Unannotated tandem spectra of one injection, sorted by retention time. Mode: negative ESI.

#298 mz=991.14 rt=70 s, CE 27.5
* 383.17 = 6
* 485.25 = 62
* 486.16 = 50
* 605.24 = 14
* 606.05 = 13
* 665.02 = 30
* 666.09 = 54
* 708.31 = 7
* 749.08 = 10
* 750.06 = 23
* 767.94 = 10
* 827.29 = 48
* 828.11 = 100
* 870.25 = 11
* 911.21 = 7
* 912.14 = 37
* 929.43 = 5
* 930.06 = 10

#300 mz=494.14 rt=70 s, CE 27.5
* 160.95 = 88
* 220.89 = 8
* 275.48 = 8
* 276.09 = 55
* 382.95 = 33
* 403.11 = 8
* 405.04 = 14
* 412.99 = 15
* 434.20 = 72
* 449.44 = 45
* 453.27 = 28
* 455.18 = 100
* 463.74 = 38
* 464.36 = 93
* 471.82 = 21
* 475.19 = 11
* 476.20 = 10
* 485.06 = 38

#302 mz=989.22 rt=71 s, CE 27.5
* 341.00 = 3
* 383.25 = 6
* 485.26 = 43
* 503.01 = 20
* 545.25 = 9
* 574.97 = 3
* 586.90 = 3
* 604.96 = 23
* 647.01 = 5
* 665.01 = 95
* 707.24 = 8
* 749.12 = 26
* 766.93 = 12
* 826.98 = 100
* 869.38 = 8
* 910.60 = 4
* 911.22 = 27
* 928.95 = 11

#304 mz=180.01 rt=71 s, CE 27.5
* 92.95 = 9
* 119.04 = 10
* 136.04 = 11
* 162.93 = 100
* 179.97 = 22

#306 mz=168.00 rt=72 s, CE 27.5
* 124.02 = 100
* 147.97 = 81
* 148.99 = 2

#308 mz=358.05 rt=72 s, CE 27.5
* 162.00 = 2
* 196.06 = 6
* 233.01 = 4
* 260.91 = 5
* 268.03 = 13
* 276.16 = 46
* 277.22 = 17
* 278.06 = 100
* 279.12 = 16
* 280.19 = 2
* 298.04 = 7
* 310.17 = 2
* 322.03 = 3
* 340.05 = 8

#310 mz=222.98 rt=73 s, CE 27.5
* 205.20 = 40
* 205.94 = 100

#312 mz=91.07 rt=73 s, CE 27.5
* 58.89 = 6
* 70.99 = 9
* 89.01 = 4
* 90.90 = 100

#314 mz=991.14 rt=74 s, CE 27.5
* 485.21 = 28
* 486.20 = 28
* 502.96 = 10
* 504.06 = 9
* 604.98 = 14
* 606.04 = 16
* 665.04 = 43
* 666.11 = 89
* 708.24 = 8
* 749.13 = 13
* 750.06 = 28
* 768.06 = 14
* 827.22 = 38
* 828.05 = 100
* 870.29 = 12
* 911.51 = 14
* 912.26 = 41
* 930.05 = 20

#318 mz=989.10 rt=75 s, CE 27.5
* 383.15 = 9
* 485.13 = 68
* 503.12 = 7
* 545.28 = 3
* 586.94 = 3
* 605.11 = 23
* 665.06 = 72
* 707.31 = 9
* 748.98 = 23
* 766.95 = 9
* 827.04 = 100
* 869.23 = 9
* 911.14 = 24
* 929.14 = 10

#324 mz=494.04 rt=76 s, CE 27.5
* 160.89 = 66
* 178.97 = 8
* 214.14 = 8
* 262.49 = 10
* 268.94 = 13
* 281.72 = 11
* 340.84 = 12
* 396.44 = 13
* 413.06 = 17
* 419.28 = 18
* 432.54 = 9
* 434.03 = 51
* 450.36 = 9
* 451.29 = 13
* 455.13 = 100
* 464.07 = 67
* 477.24 = 32
* 485.37 = 52

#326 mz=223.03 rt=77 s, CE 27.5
* 205.19 = 38
* 205.97 = 100

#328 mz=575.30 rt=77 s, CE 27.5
* 331.06 = 9
* 344.23 = 16
* 357.19 = 2
* 383.05 = 10
* 460.32 = 3
* 462.10 = 4
* 463.97 = 3
* 485.53 = 3
* 494.20 = 52
* 494.85 = 2
* 515.33 = 100
* 530.19 = 10
* 531.45 = 7
* 534.36 = 3
* 536.13 = 94
* 545.10 = 80
* 557.29 = 5

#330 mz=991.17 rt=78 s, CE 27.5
* 503.04 = 27
* 504.02 = 15
* 604.97 = 18
* 605.99 = 15
* 665.07 = 72
* 666.06 = 94
* 707.20 = 8
* 708.28 = 13
* 749.07 = 21
* 750.08 = 35
* 767.30 = 17
* 768.20 = 16
* 827.01 = 48
* 828.05 = 100
* 911.26 = 19
* 912.15 = 46
* 930.07 = 16
* 972.21 = 21

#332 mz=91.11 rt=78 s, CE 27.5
* 59.01 = 6
* 70.94 = 9
* 88.99 = 3
* 90.89 = 100

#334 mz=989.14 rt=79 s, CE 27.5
* 341.08 = 4
* 503.04 = 16
* 545.14 = 16
* 574.92 = 16
* 604.90 = 41
* 647.11 = 8
* 664.96 = 95
* 707.37 = 11
* 737.18 = 3
* 749.08 = 21
* 767.00 = 21
* 809.14 = 5
* 827.11 = 100
* 869.23 = 11
* 911.13 = 26
* 928.95 = 11
* 971.31 = 13
* 972.60 = 3

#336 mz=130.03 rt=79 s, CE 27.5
* 129.12 = 7
* 130.02 = 100

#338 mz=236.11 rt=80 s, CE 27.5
* 191.98 = 100

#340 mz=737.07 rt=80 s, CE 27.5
* 485.28 = 4
* 514.53 = 2
* 575.28 = 14
* 596.31 = 13
* 605.17 = 2
* 617.14 = 16
* 626.03 = 12
* 656.11 = 100
* 657.26 = 2
* 677.25 = 54
* 691.41 = 3
* 698.11 = 67
* 699.00 = 2
* 707.11 = 55

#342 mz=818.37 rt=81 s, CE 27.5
* 485.20 = 3
* 617.20 = 4
* 626.33 = 2
* 656.12 = 22
* 677.24 = 18
* 698.15 = 21
* 707.23 = 16
* 737.17 = 100
* 738.12 = 3
* 758.37 = 77
* 779.22 = 77
* 788.18 = 43

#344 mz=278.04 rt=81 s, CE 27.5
* 100.91 = 6
* 116.00 = 12
* 158.10 = 7
* 161.04 = 11
* 187.99 = 100
* 200.13 = 3
* 218.08 = 13
* 230.01 = 45
* 260.05 = 12

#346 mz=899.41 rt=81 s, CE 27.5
* 485.20 = 3
* 647.25 = 7
* 698.40 = 6
* 707.13 = 7
* 737.09 = 30
* 737.72 = 5
* 758.34 = 22
* 779.27 = 30
* 788.14 = 15
* 818.30 = 100
* 827.26 = 3
* 839.22 = 47
* 839.88 = 5
* 860.30 = 70
* 869.13 = 24
* 869.79 = 2

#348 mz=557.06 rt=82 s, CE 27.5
* 188.08 = 13
* 230.07 = 5
* 278.05 = 100

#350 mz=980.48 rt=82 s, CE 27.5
* 485.15 = 4
* 647.29 = 3
* 664.80 = 3
* 728.25 = 5
* 737.20 = 3
* 779.35 = 10
* 818.26 = 53
* 827.11 = 5
* 839.43 = 23
* 860.25 = 31
* 869.25 = 15
* 890.26 = 3
* 899.31 = 100
* 900.44 = 3
* 920.44 = 55
* 941.29 = 62
* 950.29 = 21
* 962.36 = 3

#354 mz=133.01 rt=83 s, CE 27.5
* 133.03 = 100

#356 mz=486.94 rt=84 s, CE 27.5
* 200.09 = 3
* 243.12 = 100

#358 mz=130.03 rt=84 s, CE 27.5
* 129.94 = 100

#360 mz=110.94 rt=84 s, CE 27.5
* 110.90 = 100

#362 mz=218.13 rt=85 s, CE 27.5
* 87.93 = 100
* 146.01 = 7

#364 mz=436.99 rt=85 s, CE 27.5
* 218.16 = 100

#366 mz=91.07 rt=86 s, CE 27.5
* 59.02 = 6
* 71.03 = 10
* 89.02 = 3
* 91.05 = 100

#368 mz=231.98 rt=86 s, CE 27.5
* 79.86 = 3
* 80.88 = 5
* 150.89 = 9
* 151.98 = 100
* 153.07 = 8

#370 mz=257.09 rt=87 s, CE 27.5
* 124.95 = 100

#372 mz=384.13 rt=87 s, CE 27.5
* 128.99 = 6
* 133.92 = 2
* 134.96 = 100
* 136.07 = 4
* 176.07 = 16
* 187.97 = 25
* 248.03 = 62
* 249.11 = 4
* 253.98 = 4
* 283.09 = 3

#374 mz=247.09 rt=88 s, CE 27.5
* 117.95 = 100
* 127.95 = 53

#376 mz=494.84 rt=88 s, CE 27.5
* 247.05 = 100

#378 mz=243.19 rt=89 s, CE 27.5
* 156.09 = 3
* 180.06 = 6
* 198.06 = 100
* 199.05 = 7
* 200.24 = 5
* 201.12 = 15

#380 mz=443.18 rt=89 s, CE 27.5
* 282.15 = 6
* 326.02 = 76
* 327.11 = 17
* 339.16 = 10
* 340.08 = 8
* 355.25 = 10
* 356.41 = 6
* 357.17 = 22
* 358.22 = 6
* 381.13 = 43
* 382.16 = 11
* 383.17 = 7
* 399.13 = 64
* 400.46 = 24
* 401.16 = 100
* 402.27 = 22
* 425.07 = 27
* 426.15 = 5

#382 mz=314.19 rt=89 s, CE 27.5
* 151.99 = 100

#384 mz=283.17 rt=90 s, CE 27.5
* 96.88 = 100
* 150.15 = 2
* 173.97 = 6
* 203.16 = 55
* 204.23 = 4
* 220.06 = 3
* 239.26 = 3
* 265.13 = 4
* 266.14 = 3

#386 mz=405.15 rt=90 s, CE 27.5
* 151.95 = 12
* 165.17 = 14
* 182.82 = 39
* 207.29 = 19
* 219.72 = 12
* 225.05 = 52
* 242.25 = 19
* 284.14 = 15
* 318.30 = 27
* 333.25 = 12
* 343.16 = 16
* 345.14 = 17
* 360.61 = 22
* 362.12 = 28
* 371.63 = 12
* 386.35 = 100
* 387.19 = 30
* 388.31 = 21

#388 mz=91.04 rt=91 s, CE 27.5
* 58.96 = 8
* 70.97 = 9
* 88.91 = 3
* 90.95 = 100

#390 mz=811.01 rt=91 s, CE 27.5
* 405.15 = 100

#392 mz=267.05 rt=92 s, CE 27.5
* 134.98 = 100

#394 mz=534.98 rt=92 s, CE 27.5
* 267.19 = 100

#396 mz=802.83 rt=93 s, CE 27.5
* 267.04 = 67
* 534.94 = 100

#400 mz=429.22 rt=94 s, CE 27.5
* 134.93 = 100
* 135.92 = 3

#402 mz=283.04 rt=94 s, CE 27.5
* 150.32 = 11
* 150.95 = 100
* 152.01 = 5

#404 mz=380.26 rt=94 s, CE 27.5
* 146.11 = 4
* 200.03 = 3
* 263.13 = 6
* 290.05 = 3
* 308.10 = 100
* 309.18 = 13
* 362.12 = 18
* 363.16 = 3

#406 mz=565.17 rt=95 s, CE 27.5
* 282.15 = 100

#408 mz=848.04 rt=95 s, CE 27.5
* 282.08 = 42
* 565.12 = 100

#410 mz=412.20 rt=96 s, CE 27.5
* 128.04 = 7
* 134.98 = 33
* 283.01 = 100
* 284.15 = 4

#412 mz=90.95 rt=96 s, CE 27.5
* 58.93 = 8
* 70.93 = 11
* 88.98 = 3
* 90.90 = 100

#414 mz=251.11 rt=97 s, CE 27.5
* 121.03 = 4
* 134.98 = 100
* 135.98 = 5
* 160.96 = 5
* 233.02 = 3

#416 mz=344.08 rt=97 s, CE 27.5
* 150.91 = 2
* 190.03 = 36
* 233.92 = 9
* 257.99 = 5
* 282.06 = 23
* 285.07 = 8
* 299.99 = 100
* 302.04 = 16
* 303.13 = 4
* 325.40 = 2
* 326.10 = 12

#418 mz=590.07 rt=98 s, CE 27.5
* 190.06 = 2
* 244.33 = 24
* 245.10 = 39
* 300.06 = 8
* 301.17 = 3
* 344.07 = 16
* 507.04 = 100
* 572.16 = 3

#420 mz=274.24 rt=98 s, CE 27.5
* 173.12 = 12
* 230.02 = 100
* 231.17 = 5

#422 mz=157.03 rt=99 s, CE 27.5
* 115.00 = 100
* 157.09 = 43

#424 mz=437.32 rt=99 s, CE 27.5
* 127.92 = 6
* 146.13 = 2
* 241.00 = 3
* 257.13 = 3
* 275.08 = 3
* 290.16 = 11
* 291.25 = 3
* 308.21 = 25
* 309.13 = 3
* 362.16 = 26
* 363.21 = 4
* 419.16 = 100
* 420.18 = 25

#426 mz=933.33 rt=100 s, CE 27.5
* 743.46 = 7
* 744.39 = 2
* 761.44 = 3
* 841.36 = 3
* 897.38 = 5
* 898.42 = 3
* 915.37 = 100
* 916.41 = 41

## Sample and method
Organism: Rattus norvegicus
Instrument: Thermo Q Exactive Orbitrap
Material: brain tissue
Method: negative mode, reversed phase C18-PFP
Sample: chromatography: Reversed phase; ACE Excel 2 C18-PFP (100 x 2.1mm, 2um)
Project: Cocaine administration and withdrawal
Accession: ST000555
